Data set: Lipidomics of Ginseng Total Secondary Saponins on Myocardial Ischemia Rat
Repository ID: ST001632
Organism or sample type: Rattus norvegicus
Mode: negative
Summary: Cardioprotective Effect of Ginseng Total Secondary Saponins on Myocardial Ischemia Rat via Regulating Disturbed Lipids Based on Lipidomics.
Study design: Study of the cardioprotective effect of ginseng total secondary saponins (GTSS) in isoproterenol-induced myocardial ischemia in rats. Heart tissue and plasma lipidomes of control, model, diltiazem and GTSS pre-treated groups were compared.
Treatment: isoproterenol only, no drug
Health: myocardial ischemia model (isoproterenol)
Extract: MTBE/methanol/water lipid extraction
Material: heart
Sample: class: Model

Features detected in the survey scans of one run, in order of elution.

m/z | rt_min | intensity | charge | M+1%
801.506 | 12.38 | 4.9e3 | - | -
802.784 | 12.38 | 2.4e3 | - | -
828.319 | 12.38 | 2.3e3 | - | -
828.152 | 12.38 | 1.8e3 | - | -
414.292 | 12.39 | 1.2e4 | 1 | 34
819.550 | 12.39 | 7.2e3 | - | -
862.597 | 12.39 | 6.6e3 | - | -
405.264 | 12.39 | 6.3e3 | - | -
688.492 | 12.39 | 5.6e3 | - | -
829.609 | 12.39 | 3.2e3 | - | -
828.862 | 12.39 | 2.2e3 | - | -
768.554 | 12.41 | 7.2e3 | - | -
818.547 | 12.41 | 5.8e3 | - | -
828.787 | 12.41 | 3.3e3 | - | -
792.561 | 12.41 | 2.7e3 | - | -
713.473 | 12.43 | 6.9e3 | - | -
748.569 | 12.43 | 2.3e3 | - | -
865.484 | 12.44 | 3.1e3 | - | -
715.462 | 12.44 | 2.7e3 | - | -
715.475 | 12.46 | 2.7e3 | - | -
866.591 | 12.48 | 7.4e3 | 1 | 62
774.547 | 12.49 | 1.3e4 | 1 | 70
762.565 | 12.49 | 6.6e3 | - | -
406.290 | 12.49 | 6.0e3 | - | -
880.564 | 12.49 | 5.3e3 | 1 | 60
879.498 | 12.49 | 5.0e3 | - | -
879.515 | 12.49 | 4.7e3 | - | -
878.973 | 12.49 | 2.2e3 | 2 | 159
841.528 | 12.49 | 1.7e3 | - | -
868.561 | 12.51 | 1.0e4 | - | -
880.547 | 12.51 | 4.5e3 | - | -
878.796 | 12.51 | 3.1e3 | - | -
904.606 | 12.52 | 1.1e4 | 1 | 53
803.195 | 12.52 | 1.0e4 | 1 | 72
913.581 | 12.54 | 1.3e4 | 1 | 68
842.592 | 12.54 | 1.2e4 | - | -
864.612 | 12.54 | 7.6e3 | - | -
882.582 | 12.54 | 2.6e3 | - | -
836.586 | 12.56 | 4.1e3 | - | -
814.595 | 12.57 | 7.2e3 | - | -
728.523 | 12.59 | 9.9e3 | - | -
724.528 | 12.59 | 8.0e3 | - | -
791.608 | 12.59 | 4.4e3 | - | -
790.189 | 12.59 | 3.2e3 | - | -
402.292 | 12.61 | 6.4e3 | - | -
816.554 | 12.62 | 8.0e3 | - | -
854.324 | 12.62 | 5.9e3 | 2 | 97
855.255 | 12.62 | 4.0e3 | - | -
844.562 | 12.64 | 1.1e4 | 1 | 65
804.546 | 12.64 | 7.7e3 | - | -
854.804 | 12.64 | 6.3e3 | 2 | 65
854.876 | 12.64 | 6.2e3 | - | -
854.866 | 12.64 | 5.7e3 | - | -
854.901 | 12.64 | 5.4e3 | - | -
855.725 | 12.64 | 5.1e3 | - | -
855.448 | 12.64 | 5.1e3 | - | -
854.948 | 12.64 | 4.1e3 | 2 | 168
854.312 | 12.64 | 4.1e3 | 2 | 164
854.224 | 12.64 | 3.1e3 | - | -
853.532 | 12.64 | 2.8e3 | - | -
805.602 | 12.64 | 2.5e3 | - | -
795.573 | 12.66 | 7.5e3 | - | -
854.180 | 12.66 | 3.6e3 | - | -
829.859 | 12.67 | 3.5e3 | - | -
832.575 | 12.69 | 1.2e4 | - | -
831.543 | 12.69 | 1.1e4 | 1 | 80
831.630 | 12.69 | 9.3e3 | - | -
853.642 | 12.69 | 8.6e3 | - | -
831.699 | 12.69 | 6.6e3 | - | -
830.986 | 12.69 | 5.9e3 | 2 | 90
830.888 | 12.69 | 5.3e3 | - | -
830.810 | 12.69 | 5.2e3 | - | -
830.167 | 12.69 | 5.0e3 | - | -
830.154 | 12.69 | 4.9e3 | - | -
830.322 | 12.69 | 4.8e3 | 2 | 92
831.404 | 12.69 | 4.7e3 | 3 | 91
830.254 | 12.69 | 4.3e3 | - | -
831.751 | 12.69 | 4.1e3 | - | -
830.221 | 12.69 | 4.0e3 | - | -
829.947 | 12.69 | 3.8e3 | 3 | 113
831.854 | 12.69 | 3.4e3 | - | -
830.139 | 12.69 | 3.3e3 | - | -
830.793 | 12.70 | 6.8e3 | - | -
830.835 | 12.70 | 6.7e3 | 1 | 38
821.566 | 12.70 | 6.6e3 | - | -
830.801 | 12.70 | 6.5e3 | - | -
830.312 | 12.70 | 5.7e3 | 2 | 77
831.710 | 12.70 | 5.6e3 | - | -
830.845 | 12.70 | 3.5e3 | 1 | 72
777.612 | 12.74 | 1.0e4 | - | -
830.959 | 12.74 | 2.8e3 | 3 | 84
792.576 | 12.75 | 1.4e4 | 1 | 56
908.601 | 12.77 | 1.2e4 | - | -
814.559 | 12.77 | 1.0e4 | - | -
850.498 | 12.77 | 8.1e3 | - | -
766.739 | 12.77 | 7.6e3 | 2 | 73
829.532 | 12.77 | 7.6e3 | - | -
766.265 | 12.77 | 7.5e3 | 2 | 85
866.627 | 12.77 | 7.1e3 | - | -
766.812 | 12.77 | 6.6e3 | - | -
766.805 | 12.77 | 6.3e3 | - | -
766.286 | 12.77 | 6.3e3 | 2 | 106
767.422 | 12.77 | 5.0e3 | - | -
767.655 | 12.77 | 4.9e3 | - | -
766.223 | 12.77 | 4.4e3 | - | -
766.245 | 12.77 | 4.2e3 | - | -
767.297 | 12.77 | 3.8e3 | 3 | 195
766.064 | 12.77 | 3.7e3 | - | -
766.096 | 12.77 | 3.3e3 | - | -
767.579 | 12.78 | 1.3e4 | - | -
767.593 | 12.78 | 1.2e4 | - | -
766.252 | 12.78 | 5.9e3 | 2 | 125
767.388 | 12.78 | 5.6e3 | - | -
854.544 | 12.78 | 3.1e3 | - | -
428.303 | 12.80 | 3.4e3 | - | -
805.534 | 12.82 | 8.4e3 | - | -
885.550 | 12.82 | 4.2e3 | - | -
906.624 | 12.83 | 5.7e3 | - | -
742.282 | 12.83 | 3.9e3 | 2 | 89
742.297 | 12.83 | 3.5e3 | 3 | 215
441.311 | 12.85 | 5.6e3 | - | -
793.538 | 12.85 | 5.3e3 | - | -
806.568 | 12.86 | 9.4e3 | - | -
841.643 | 12.86 | 8.3e3 | - | -
840.575 | 12.86 | 8.1e3 | - | -
950.608 | 12.86 | 7.8e3 | - | -
826.500 | 12.86 | 7.1e3 | - | -
878.590 | 12.86 | 6.8e3 | - | -
878.513 | 12.86 | 6.7e3 | - | -
853.576 | 12.88 | 8.5e3 | - | -
848.541 | 12.88 | 8.5e3 | - | -
899.582 | 12.88 | 6.2e3 | - | -
850.560 | 12.88 | 3.7e3 | - | -
831.659 | 12.90 | 1.2e4 | - | -
857.674 | 12.90 | 1.1e4 | 1 | 51
829.579 | 12.90 | 3.7e3 | - | -
852.576 | 12.91 | 5.0e3 | - | -
832.635 | 12.93 | 1.4e4 | 1 | 67
908.638 | 12.93 | 1.2e4 | 1 | 43
916.672 | 12.93 | 1.2e4 | - | -
1014.710 | 12.93 | 9.3e3 | - | -
832.425 | 12.93 | 6.5e3 | 3 | 109
832.276 | 12.93 | 2.7e3 | - | -
916.568 | 12.95 | 1.2e4 | - | -
832.810 | 12.95 | 5.5e3 | - | -
832.317 | 12.95 | 4.8e3 | 2 | 112
832.342 | 12.95 | 4.3e3 | 2 | 138
833.756 | 12.95 | 4.1e3 | - | -
832.869 | 12.95 | 3.3e3 | 1 | 64
832.941 | 12.95 | 2.5e3 | - | -
832.028 | 12.95 | 2.4e3 | - | -
772.585 | 12.96 | 1.4e4 | 1 | 59
849.595 | 12.96 | 1.2e4 | 1 | 38
832.334 | 12.96 | 6.5e3 | 3 | 212
832.894 | 12.96 | 4.6e3 | - | -
832.860 | 12.96 | 4.3e3 | - | -
832.284 | 12.96 | 4.1e3 | 2 | 123
832.910 | 12.96 | 3.9e3 | - | -
832.877 | 12.96 | 3.9e3 | 1 | 55
833.724 | 12.96 | 3.8e3 | - | -
832.164 | 12.96 | 3.3e3 | - | -
832.836 | 12.96 | 3.2e3 | 3 | 84
832.130 | 12.96 | 2.7e3 | - | -
793.598 | 12.96 | 2.6e3 | - | -
728.559 | 12.98 | 1.1e4 | - | -
795.554 | 12.98 | 1.0e4 | - | -
743.607 | 12.98 | 8.2e3 | - | -
832.819 | 12.98 | 3.9e3 | - | -
414.821 | 12.99 | 1.3e4 | - | -
429.311 | 12.99 | 6.9e3 | - | -
831.682 | 12.99 | 2.9e3 | - | -
831.777 | 12.99 | 2.0e3 | - | -
600.512 | 13.01 | 1.0e4 | - | -
842.590 | 13.03 | 1.1e4 | 1 | 73
627.530 | 13.03 | 8.1e3 | - | -
706.526 | 13.03 | 7.6e3 | - | -
820.605 | 13.04 | 1.1e4 | 1 | 68
663.575 | 13.04 | 6.3e3 | - | -
910.653 | 13.06 | 1.3e4 | 1 | 43
828.514 | 13.06 | 7.2e3 | 1 | 50
626.527 | 13.06 | 6.8e3 | - | -
807.548 | 13.06 | 4.9e3 | - | -
767.604 | 13.06 | 4.8e3 | - | -
800.624 | 13.06 | 4.3e3 | - | -
838.557 | 13.08 | 1.0e4 | 1 | 57
808.584 | 13.08 | 9.0e3 | 1 | 45
768.542 | 13.08 | 6.4e3 | - | -
653.546 | 13.08 | 6.2e3 | - | -
845.675 | 13.08 | 5.6e3 | 1 | 62
827.561 | 13.09 | 1.4e4 | - | -
875.685 | 13.09 | 1.3e4 | - | -
592.363 | 13.09 | 1.0e4 | - | -
857.677 | 13.09 | 9.9e3 | - | -
778.559 | 13.09 | 6.2e3 | - | -
923.504 | 13.09 | 5.1e3 | - | -
757.541 | 13.11 | 8.6e3 | - | -
914.609 | 13.11 | 6.9e3 | - | -
878.590 | 13.11 | 5.4e3 | - | -
856.593 | 13.11 | 5.2e3 | - | -
764.522 | 13.11 | 3.8e3 | - | -
865.486 | 13.11 | 3.7e3 | - | -
662.572 | 13.12 | 1.3e4 | - | -
872.636 | 13.12 | 9.1e3 | - | -
408.821 | 13.12 | 8.3e3 | - | -
848.577 | 13.12 | 7.3e3 | - | -
828.576 | 13.12 | 6.9e3 | - | -
838.591 | 13.12 | 5.3e3 | - | -
828.551 | 13.12 | 3.2e3 | - | -
745.508 | 13.12 | 2.3e3 | - | -
865.502 | 13.14 | 7.1e3 | 1 | 47
922.578 | 13.14 | 5.4e3 | - | -
592.866 | 13.14 | 4.0e3 | - | -
869.674 | 13.16 | 1.4e4 | 1 | 47
421.829 | 13.16 | 1.3e4 | 2 | 44
906.634 | 13.16 | 8.7e3 | - | -
979.633 | 13.16 | 6.8e3 | - | -
885.547 | 13.16 | 5.7e3 | - | -
860.652 | 13.16 | 5.1e3 | - | -
578.552 | 13.16 | 5.0e3 | - | -
582.510 | 13.16 | 4.1e3 | - | -
899.580 | 13.16 | 3.5e3 | - | -
1185.557 | 13.16 | 2.0e3 | - | -
715.550 | 13.17 | 1.1e4 | - | -
847.653 | 13.17 | 8.7e3 | - | -
750.531 | 13.17 | 5.0e3 | - | -
864.572 | 13.17 | 4.3e3 | - | -
872.616 | 13.19 | 1.3e4 | 1 | 54
846.600 | 13.19 | 1.2e4 | - | -
738.507 | 13.19 | 6.0e3 | - | -
762.506 | 13.19 | 5.9e3 | 1 | 78
835.528 | 13.19 | 5.8e3 | - | -
858.524 | 13.19 | 5.5e3 | - | -
743.561 | 13.19 | 2.4e3 | - | -
843.627 | 13.19 | 2.1e3 | - | -
902.609 | 13.21 | 1.1e4 | - | -
873.669 | 13.21 | 6.6e3 | - | -
604.566 | 13.21 | 5.5e3 | - | -
714.506 | 13.21 | 3.3e3 | - | -
944.703 | 13.22 | 1.4e4 | - | -
1084.713 | 13.22 | 1.3e4 | 1 | 48
655.506 | 13.22 | 1.0e4 | - | -
747.516 | 13.22 | 4.5e3 | - | -
734.505 | 13.22 | 2.0e3 | - | -
936.668 | 13.24 | 1.2e4 | 1 | 67
928.624 | 13.24 | 1.1e4 | - | -
970.720 | 13.24 | 6.2e3 | - | -
1188.704 | 13.24 | 3.5e3 | - | -
994.653 | 13.27 | 1.2e4 | - | -
858.787 | 13.27 | 4.8e3 | - | -
691.551 | 13.27 | 4.6e3 | - | -
858.741 | 13.27 | 3.8e3 | - | -
857.403 | 13.27 | 2.8e3 | 3 | 246
858.157 | 13.27 | 2.4e3 | - | -
857.936 | 13.27 | 2.4e3 | - | -
857.351 | 13.27 | 2.3e3 | 2 | 128
889.618 | 13.29 | 7.9e3 | - | -
870.669 | 13.29 | 6.5e3 | - | -
896.686 | 13.29 | 6.0e3 | - | -
858.599 | 13.29 | 5.7e3 | - | -
858.707 | 13.29 | 4.0e3 | - | -
857.441 | 13.29 | 3.9e3 | 3 | 112
857.197 | 13.29 | 3.3e3 | 3 | 128
857.896 | 13.29 | 3.2e3 | - | -
832.689 | 13.29 | 3.1e3 | - | -
858.474 | 13.29 | 2.9e3 | - | -
858.044 | 13.29 | 2.3e3 | 2 | 145
857.907 | 13.29 | 1.9e3 | - | -
821.629 | 13.31 | 1.1e4 | 1 | 53
771.638 | 13.31 | 1.1e4 | 1 | 45
915.619 | 13.31 | 1.1e4 | 1 | 93
797.653 | 13.31 | 9.4e3 | - | -
415.834 | 13.31 | 7.0e3 | - | -
858.644 | 13.31 | 5.7e3 | - | -
449.823 | 13.31 | 5.3e3 | - | -
857.419 | 13.31 | 2.3e3 | - | -
844.605 | 13.32 | 1.1e4 | 1 | 52
870.622 | 13.32 | 8.3e3 | 1 | 54
916.639 | 13.32 | 7.6e3 | - | -
928.673 | 13.32 | 6.3e3 | - | -
462.831 | 13.32 | 3.9e3 | - | -
942.657 | 13.32 | 2.8e3 | - | -
858.799 | 13.32 | 2.2e3 | - | -
628.543 | 13.34 | 1.3e4 | 1 | 32
706.559 | 13.35 | 9.0e3 | 1 | 23
951.676 | 13.35 | 4.0e3 | - | -
691.577 | 13.35 | 2.5e3 | - | -
769.622 | 13.37 | 1.1e4 | 1 | 45
758.590 | 13.37 | 1.0e4 | - | -
743.606 | 13.37 | 6.7e3 | - | -
803.627 | 13.37 | 4.0e3 | - | -
840.572 | 13.37 | 3.8e3 | - | -
824.617 | 13.39 | 1.4e4 | - | -
732.574 | 13.39 | 8.8e3 | 1 | 36
1036.752 | 13.39 | 8.4e3 | - | -
958.719 | 13.39 | 6.6e3 | - | -
656.556 | 13.39 | 5.1e3 | - | -
866.590 | 13.39 | 3.9e3 | - | -
738.507 | 13.39 | 3.6e3 | - | -
1072.713 | 13.41 | 7.5e3 | 1 | 69
854.575 | 13.41 | 6.4e3 | - | -
714.508 | 13.41 | 2.6e3 | - | -
723.559 | 13.41 | 2.1e3 | - | -
820.642 | 13.42 | 6.4e3 | - | -
761.572 | 13.42 | 4.9e3 | - | -
875.597 | 13.42 | 2.9e3 | - | -
640.588 | 13.44 | 1.4e4 | 1 | 44
877.700 | 13.44 | 9.0e3 | 1 | 41
735.558 | 13.44 | 6.6e3 | 1 | 43
845.709 | 13.44 | 4.2e3 | 1 | 84
778.560 | 13.44 | 3.4e3 | - | -
940.643 | 13.44 | 3.0e3 | - | -
716.523 | 13.44 | 2.4e3 | - | -
422.842 | 13.46 | 7.8e3 | 2 | 31
930.655 | 13.46 | 4.4e3 | - | -
845.424 | 13.46 | 1.1e3 | - | -
929.635 | 13.47 | 1.3e4 | 1 | 61
939.677 | 13.47 | 1.3e4 | 1 | 54
710.629 | 13.47 | 1.2e4 | 1 | 32
785.654 | 13.47 | 1.2e4 | 1 | 34
667.551 | 13.47 | 1.0e4 | 1 | 51
692.619 | 13.47 | 1.0e4 | 1 | 48
903.633 | 13.47 | 9.4e3 | 1 | 76
1049.637 | 13.47 | 8.2e3 | 1 | 54
884.684 | 13.47 | 7.2e3 | - | -
456.830 | 13.47 | 6.4e3 | - | -
997.623 | 13.47 | 6.0e3 | - | -
691.595 | 13.47 | 5.5e3 | - | -
1031.731 | 13.47 | 5.0e3 | - | -
846.724 | 13.47 | 4.5e3 | - | -
792.555 | 13.47 | 4.4e3 | - | -
846.741 | 13.47 | 3.6e3 | - | -
1055.730 | 13.47 | 3.6e3 | - | -
971.620 | 13.47 | 3.2e3 | - | -
846.910 | 13.47 | 1.8e3 | - | -
844.677 | 13.47 | 1.8e3 | - | -
684.530 | 13.47 | 1.7e3 | - | -
845.383 | 13.47 | 1.5e3 | - | -
606.582 | 13.49 | 7.7e3 | - | -
874.632 | 13.49 | 7.3e3 | 1 | 58
684.613 | 13.49 | 7.2e3 | - | -
836.617 | 13.49 | 7.0e3 | 1 | 48
642.559 | 13.49 | 3.9e3 | - | -
858.524 | 13.49 | 3.9e3 | - | -
669.547 | 13.51 | 1.4e4 | - | -
845.463 | 13.51 | 1.8e3 | - | -
779.547 | 13.51 | 1.3e3 | - | -
842.672 | 13.53 | 1.1e4 | 1 | 55
875.684 | 13.53 | 7.5e3 | - | -
684.546 | 13.53 | 7.5e3 | - | -
779.597 | 13.53 | 5.4e3 | - | -
849.468 | 13.53 | 3.0e3 | - | -
1190.771 | 13.54 | 1.0e4 | - | -
746.591 | 13.54 | 9.3e3 | 1 | 45
862.652 | 13.54 | 9.3e3 | 1 | 51
938.684 | 13.54 | 9.0e3 | 1 | 47
708.614 | 13.54 | 8.9e3 | 1 | 50
1009.716 | 13.54 | 4.9e3 | - | -
695.562 | 13.54 | 3.7e3 | - | -
509.370 | 13.54 | 3.2e3 | - | -
964.700 | 13.54 | 3.1e3 | - | -
747.566 | 13.54 | 2.4e3 | - | -
779.562 | 13.54 | 1.8e3 | - | -
737.573 | 13.56 | 1.2e4 | 1 | 43
972.735 | 13.56 | 1.0e4 | 1 | 52
757.622 | 13.56 | 6.1e3 | - | -
758.606 | 13.56 | 5.5e3 | - | -
1044.757 | 13.56 | 4.3e3 | - | -
742.499 | 13.56 | 3.0e3 | - | -
1188.705 | 13.56 | 1.7e3 | - | -
713.441 | 13.56 | 1.2e3 | - | -
810.527 | 13.58 | 3.6e3 | - | -
600.389 | 13.58 | 1.7e3 | - | -
847.693 | 13.60 | 8.2e3 | 1 | 59
1191.775 | 13.60 | 4.9e3 | - | -
940.668 | 13.60 | 3.4e3 | - | -
940.701 | 13.61 | 4.8e3 | - | -
898.701 | 13.63 | 1.1e4 | 1 | 46
1064.657 | 13.63 | 6.7e3 | - | -
692.584 | 13.63 | 4.1e3 | - | -
859.995 | 13.63 | 2.4e3 | 3 | 85
859.963 | 13.63 | 2.3e3 | 2 | 70
860.079 | 13.63 | 2.0e3 | 2 | 111
859.369 | 13.63 | 1.9e3 | - | -
859.259 | 13.63 | 1.7e3 | - | -
859.128 | 13.63 | 1.6e3 | - | -
860.260 | 13.63 | 1.5e3 | 3 | 196
861.001 | 13.63 | 1.4e3 | - | -
799.669 | 13.65 | 1.4e4 | 1 | 42
917.649 | 13.65 | 1.3e4 | 1 | 51
463.839 | 13.65 | 9.1e3 | 2 | 43
953.693 | 13.65 | 6.8e3 | 1 | 50
860.730 | 13.65 | 6.5e3 | - | -
1011.640 | 13.65 | 6.4e3 | 1 | 49
872.637 | 13.65 | 6.3e3 | - | -
873.641 | 13.65 | 6.2e3 | - | -
944.672 | 13.65 | 5.8e3 | 1 | 60
876.648 | 13.65 | 4.7e3 | - | -
950.673 | 13.65 | 4.5e3 | - | -
860.784 | 13.65 | 4.1e3 | - | -
966.690 | 13.65 | 3.9e3 | - | -
